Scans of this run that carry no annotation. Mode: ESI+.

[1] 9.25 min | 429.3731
```text
57.075 1
59.064 2
116.968 1
137.096 1
139.075 1
149.095 2
163.111 3
165.091 20
175.109 2
175.120 1
177.090 3
187.115 3
189.127 1
191.105 4
193.023 1
195.035 7
201.128 1
205.125 3
215.145 2
219.138 3
232.160 1
233.153 2
235.069 1
261.185 2
275.191 1
289.213 1
311.000 2
317.253 1
353.044 1
369.047 1
371.053 15
383.321 1
383.335 3
401.343 2
414.343 1
429.371 100
```

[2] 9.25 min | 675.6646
```text
360.352 39
640.626 100
675.657 8
```

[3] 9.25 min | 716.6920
```text
59.063 32
360.358 1
640.629 4
681.580 3
714.380 2
716.692 100
```

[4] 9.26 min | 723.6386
```text
59.063 15
60.071 1
323.225 4
335.229 1
384.366 1
523.540 1
607.521 1
608.563 2
621.489 1
647.651 2
663.511 6
663.540 2
664.652 1
665.647 2
688.591 1
688.638 2
706.499 3
706.709 1
721.356 1
723.637 100
```

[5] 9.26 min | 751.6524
```text
59.063 13
351.258 6
634.635 1
652.683 2
691.551 8
691.601 1
716.592 1
734.537 1
751.653 100
```

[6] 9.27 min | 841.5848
```text
184.071 9
217.016 36
262.249 2
337.242 4
382.336 2
549.506 3
552.511 3
647.559 48
679.592 5
679.624 2
680.593 3
680.620 22
681.629 2
696.582 4
756.591 7
763.515 2
764.491 2
776.557 2
778.600 2
779.579 2
779.603 9
781.562 30
781.604 12
782.527 2
782.599 3
783.578 8
794.556 8
806.723 8
824.689 2
838.931 3
838.984 2
839.013 2
841.586 100
```

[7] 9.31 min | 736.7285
```text
59.063 5
263.235 6
437.363 33
439.378 100
463.374 41
465.390 10
491.408 43
493.423 7
519.438 31
547.471 38
549.482 5
575.504 34
603.534 9
701.575 11
719.590 5
719.617 3
736.722 36
```

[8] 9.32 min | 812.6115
```text
184.074 18
185.075 1
352.252 1
465.406 1
491.407 1
515.403 3
517.419 5
519.441 1
521.458 1
523.475 2
541.420 1
551.503 3
571.465 1
573.470 1
595.471 3
597.492 3
599.493 1
601.520 5
607.564 1
627.522 3
675.578 2
680.628 1
692.562 3
696.594 1
750.503 1
751.570 2
752.574 16
753.539 1
753.566 1
759.578 7
777.644 1
777.671 1
794.679 1
795.623 1
795.649 3
812.618 100
```

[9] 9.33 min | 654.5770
```text
269.212 3
341.305 5
342.311 5
369.353 89
370.337 4
619.587 5
636.602 100
637.315 5
637.554 10
654.586 17
```

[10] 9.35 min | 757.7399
```text
83.086 1
100.113 30
184.072 3
337.241 8
338.246 6
356.256 1
398.292 2
675.591 37
696.587 2
697.577 14
697.606 5
722.595 1
757.739 100
```

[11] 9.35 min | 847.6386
```text
116.968 3
195.036 100
429.368 3
680.612 5
730.712 3
789.614 8
847.638 35
```

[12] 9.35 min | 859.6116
```text
116.969 6
152.988 3
184.073 21
195.036 100
201.046 4
665.633 8
665.669 5
680.627 8
755.544 11
755.611 7
760.582 4
764.514 15
776.562 5
794.567 7
799.545 5
799.616 8
801.689 5
841.591 7
842.652 4
```

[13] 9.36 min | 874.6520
```text
217.018 42
680.617 90
874.648 100
```

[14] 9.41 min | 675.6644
```text
360.352 17
640.628 100
675.662 7
```

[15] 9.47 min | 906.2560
```text
59.062 3
147.064 1
184.074 2
207.033 2
221.084 3
225.046 1
267.002 2
281.051 3
295.104 3
341.019 4
355.070 12
415.050 1
429.091 16
489.054 1
591.558 1
651.163 1
782.557 1
821.525 1
824.730 1
846.575 1
847.654 3
848.558 1
871.724 2
889.218 2
889.781 2
906.258 100
```

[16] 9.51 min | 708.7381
```text
59.064 9
95.087 1
147.120 1
161.129 1
163.145 1
243.204 2
257.230 2
259.238 1
282.311 1
295.231 4
367.343 7
369.350 22
370.354 1
411.360 9
587.059 1
673.576 4
673.594 8
673.618 1
703.565 1
708.736 100
```

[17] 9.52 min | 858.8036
```text
59.062 6
184.073 25
185.076 1
195.036 11
196.040 2
397.368 2
415.382 3
427.253 2
539.447 2
547.472 48
549.488 27
561.448 1
575.497 4
585.441 2
587.463 2
599.503 6
601.519 4
613.472 2
763.496 3
775.540 4
782.734 3
793.548 7
793.603 1
798.514 2
823.724 3
841.694 18
858.793 100
```

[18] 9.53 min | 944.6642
```text
341.303 19
359.316 33
389.143 5
427.248 7
471.225 10
483.387 21
553.302 15
569.331 100
597.433 11
625.463 8
884.533 3
909.621 6
927.638 11
944.671 47
```

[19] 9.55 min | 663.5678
```text
147.118 4
161.135 3
277.215 11
295.227 27
369.350 100
551.335 5
607.392 3
663.563 66
```

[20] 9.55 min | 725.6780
```text
59.063 100
326.314 5
439.378 20
440.395 9
441.413 16
441.424 15
452.382 6
469.348 6
495.426 9
523.485 10
542.456 13
542.493 38
666.471 5
666.486 40
667.614 7
689.690 11
690.632 19
707.712 67
708.498 17
723.245 8
723.333 8
```

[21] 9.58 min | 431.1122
```text
116.968 15
134.979 4
195.036 63
237.083 100
431.110 5
```

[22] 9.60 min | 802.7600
```text
184.073 11
264.265 3
265.274 1
266.284 2
284.294 2
503.417 2
504.503 2
505.425 9
507.443 4
520.507 16
521.503 4
522.522 33
531.441 2
533.455 2
538.535 3
540.540 9
545.461 4
546.542 1
548.546 2
559.472 3
561.492 2
564.528 2
571.453 1
578.530 4
579.519 1
585.490 3
599.498 2
601.505 5
744.579 3
749.463 2
767.691 2
784.681 3
784.751 17
784.782 3
785.662 6
802.759 100
```

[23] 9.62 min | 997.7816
```text
167.070 6
289.289 4
307.298 4
403.360 3
427.352 4
429.374 4
445.365 100
446.375 21
485.409 5
503.422 17
921.718 11
939.729 16
997.778 67
```

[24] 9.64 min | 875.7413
```text
59.064 2
116.968 3
195.036 61
576.499 4
601.523 4
602.519 3
758.754 4
816.564 2
875.735 100
```

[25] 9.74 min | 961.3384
```text
59.064 8
431.302 2
517.364 5
649.515 21
650.519 3
650.548 3
943.788 4
944.705 6
961.341 100
```

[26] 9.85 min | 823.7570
```text
59.062 3
100.112 11
369.344 3
522.455 4
522.531 6
523.510 4
523.529 4
524.479 15
524.532 12
535.471 4
536.475 4
541.523 4
542.544 9
549.490 11
550.498 21
551.497 4
552.514 8
629.626 4
640.590 22
763.561 13
764.587 32
764.611 7
765.626 6
765.644 7
788.774 22
806.698 11
806.741 25
806.778 100
```

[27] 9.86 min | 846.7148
```text
59.063 35
184.075 16
186.076 4
546.462 11
547.471 26
548.473 16
549.479 45
549.499 7
550.481 14
573.431 4
573.461 8
573.490 6
575.470 4
575.487 26
575.522 5
576.512 5
577.512 10
599.507 19
600.506 14
601.506 21
602.519 7
652.634 4
652.658 7
652.671 6
688.569 7
787.560 11
788.616 100
788.666 10
788.707 4
829.653 6
829.685 16
829.711 35
829.738 7
829.769 5
```

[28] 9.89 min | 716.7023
```text
59.063 14
356.970 4
369.352 21
385.351 1
575.514 1
601.508 6
681.543 4
699.582 1
699.606 4
699.696 3
714.373 3
716.703 100
```

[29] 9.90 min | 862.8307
```text
59.063 6
88.076 5
547.469 9
549.488 26
551.495 3
563.466 4
565.482 4
575.500 92
577.519 22
589.479 4
603.530 69
605.539 3
845.698 5
845.719 13
862.822 100
```

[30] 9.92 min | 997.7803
```text
195.036 7
429.372 100
445.363 8
997.775 25
```

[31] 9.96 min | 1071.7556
```text
116.970 5
195.035 86
877.680 6
888.800 3
899.693 4
1011.580 4
1071.749 100
```

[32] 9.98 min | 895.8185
```text
261.221 5
263.238 3
287.236 4
311.260 4
337.274 8
338.278 4
339.289 3
547.471 4
548.475 6
573.488 37
574.489 61
575.500 12
576.505 21
595.469 13
596.476 27
597.486 49
598.490 91
599.503 38
600.506 77
601.516 11
602.521 24
622.492 5
623.504 10
624.503 27
650.518 5
860.719 11
878.730 100
892.870 5
```

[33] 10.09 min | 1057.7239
```text
116.968 5
195.036 100
204.020 5
237.081 4
863.670 4
863.713 65
871.728 4
875.703 60
877.710 4
899.686 7
899.732 11
901.730 4
975.737 29
1004.703 5
1023.689 3
1040.723 10
```

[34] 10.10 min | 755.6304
```text
59.063 11
314.272 1
341.294 1
342.321 2
369.366 2
397.362 2
398.366 9
425.396 1
426.402 2
481.415 2
482.423 4
495.443 3
496.441 1
509.461 10
510.466 8
538.492 2
565.503 3
738.672 2
755.625 100
```

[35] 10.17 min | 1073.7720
```text
116.968 4
195.036 87
890.836 3
1073.764 100
```

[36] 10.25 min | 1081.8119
```text
59.063 5
184.072 4
195.037 22
226.194 4
253.089 100
253.152 3
877.703 5
877.738 12
887.770 19
986.722 3
1004.780 5
```

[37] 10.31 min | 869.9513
```text
250.250 9
313.261 5
535.473 21
537.484 22
537.504 8
547.477 10
549.485 7
561.490 28
563.480 8
563.507 9
570.565 17
572.578 100
573.475 7
574.470 4
574.498 6
574.581 8
575.502 30
589.516 11
598.582 14
603.537 5
811.603 13
811.652 7
811.681 6
834.751 12
852.705 9
852.792 6
852.816 24
```

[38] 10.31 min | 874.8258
```text
261.220 3
262.224 3
263.235 5
264.239 3
573.486 11
574.489 36
575.497 66
576.504 92
577.508 100
578.520 29
579.523 30
599.502 22
600.505 73
601.508 89
602.520 20
603.524 24
839.736 11
857.747 77
871.957 6
```

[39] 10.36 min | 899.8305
```text
261.222 5
263.237 5
265.253 3
337.274 4
339.290 6
340.292 4
575.501 12
576.506 22
577.518 12
578.521 20
597.486 6
598.490 11
599.502 64
600.505 96
601.517 70
602.520 100
603.534 27
604.536 50
625.518 13
626.522 32
628.535 5
864.749 14
881.848 4
882.759 93
896.893 7
```

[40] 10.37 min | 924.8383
```text
289.253 4
313.259 10
315.269 5
337.274 4
339.289 7
575.502 37
577.517 42
578.521 18
579.524 16
597.487 3
599.502 15
601.517 61
603.533 28
623.503 6
624.501 5
625.518 100
627.533 79
629.548 12
650.517 5
651.533 66
653.548 6
889.759 11
906.857 3
907.772 100
921.820 6
```

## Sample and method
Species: Homo sapiens
Sample: clinical group: bipolar disorder (type I); method: positive mode QTOF; material: fasted plasma
Title: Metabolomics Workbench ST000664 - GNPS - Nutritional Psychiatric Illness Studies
